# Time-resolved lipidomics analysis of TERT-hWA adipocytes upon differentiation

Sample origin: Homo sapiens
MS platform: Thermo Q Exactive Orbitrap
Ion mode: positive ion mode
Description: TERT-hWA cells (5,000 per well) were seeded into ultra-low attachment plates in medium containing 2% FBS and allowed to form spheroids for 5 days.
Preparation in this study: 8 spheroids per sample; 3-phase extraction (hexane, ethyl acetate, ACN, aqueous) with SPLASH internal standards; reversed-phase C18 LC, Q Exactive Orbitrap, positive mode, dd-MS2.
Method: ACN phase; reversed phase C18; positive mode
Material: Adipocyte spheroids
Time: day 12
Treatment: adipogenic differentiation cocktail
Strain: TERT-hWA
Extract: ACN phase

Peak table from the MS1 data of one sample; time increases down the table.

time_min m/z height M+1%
21.26 628.1939 4.4e4 -
21.26 341.2669 4.3e4 -
21.26 833.2436 4.2e4 -
21.30 272.2587 5.8e4 -
21.30 555.1774 4.5e4 -
21.30 283.9731 4.4e4 -
21.30 538.8002 4.4e4 -
21.34 787.8420 7.2e4 -
21.34 468.8906 4.8e4 -
21.34 538.1643 4.3e4 -
21.34 263.1629 4.3e4 -
21.34 384.3474 4.3e4 -
21.39 420.2600 4.8e4 -
21.43 558.8577 1.5e5 -
21.43 820.7784 6.2e4 -
21.43 563.8222 5.7e4 -
21.43 954.7559 5.7e4 -
21.43 803.5440 4.5e4 -
21.48 923.7467 6.8e4 71
21.48 355.1733 4.3e4 -
21.52 810.7532 6.3e4 -
21.52 309.2837 4.6e4 -
21.52 615.5808 3.9e4 -
21.56 815.7113 5.5e4 -
21.56 328.2484 5.0e4 -
21.56 703.8672 3.9e4 -
21.61 400.8280 5.5e4 -
21.61 439.8723 4.9e4 -
21.61 462.1470 4.8e4 -
21.61 339.1783 4.5e4 -
21.65 316.2121 4.9e4 -
21.65 267.2320 4.7e4 -
21.65 562.5206 4.6e4 -
21.65 555.1776 4.4e4 -
21.70 897.7317 8.0e4 -
21.70 276.2174 5.9e4 -
21.70 300.2538 4.9e4 -
21.74 286.2743 4.3e4 -
21.79 304.2123 5.2e4 -
21.79 408.2312 4.9e4 -
21.79 267.2687 4.4e4 -
21.83 363.9301 1.1e5 -
21.83 762.8208 7.3e4 -
21.83 752.7914 7.0e4 -
21.83 258.2068 5.7e4 -
21.83 441.2104 4.5e4 -
21.83 563.3705 4.3e4 -
21.87 626.8453 1.2e5 -
21.87 635.8800 4.5e4 -
21.92 371.8853 4.4e4 -
21.96 464.2936 5.5e4 -
21.96 538.1652 5.4e4 -
21.96 309.2837 5.2e4 -
21.96 594.6020 4.9e4 -
22.01 269.0745 7.1e4 -
22.01 626.2125 6.8e4 -
22.01 538.1459 4.7e4 -
22.01 377.2690 4.6e4 -
22.01 631.8096 4.3e4 -
22.05 346.0321 5.0e4 -
22.05 431.2380 4.8e4 -
22.09 273.1391 4.3e4 -
22.14 829.7265 6.3e4 -
22.14 824.7692 5.8e4 -
22.14 381.3412 4.7e4 -
22.14 253.1051 4.7e4 -
22.14 489.8767 4.5e4 -
22.18 499.9054 8.9e4 -
22.18 355.2817 7.2e4 -
22.18 279.1937 4.6e4 -
22.18 344.1858 4.6e4 -
22.18 625.8497 4.3e4 -
22.18 371.8850 3.9e4 -
22.23 376.0602 4.4e4 -
22.27 283.1754 5.8e4 -
22.27 322.2227 5.6e4 -
22.27 375.2143 5.5e4 -
22.27 330.2640 5.0e4 -
22.27 392.2288 4.8e4 -
22.32 556.9441 5.8e4 -
22.32 298.2458 5.6e4 -
22.32 478.9277 4.1e4 -
22.36 261.1312 6.4e4 -
22.36 427.2461 5.3e4 -
22.36 1032.7734 4.9e4 -
22.36 286.2744 4.8e4 -
22.36 391.2583 4.1e4 -
22.40 429.3193 5.9e4 -
22.40 316.2122 4.6e4 -
22.49 409.2720 4.7e4 -
22.54 463.1314 5.1e4 -
22.58 286.1652 4.8e4 -
22.58 305.1723 4.8e4 -
22.58 326.2543 4.7e4 -
22.62 818.7818 8.1e4 -
22.62 263.0818 5.3e4 -
22.62 568.3248 3.9e4 -
22.67 538.1640 5.7e4 -
22.67 538.8004 5.1e4 -
22.67 307.1519 4.1e4 -
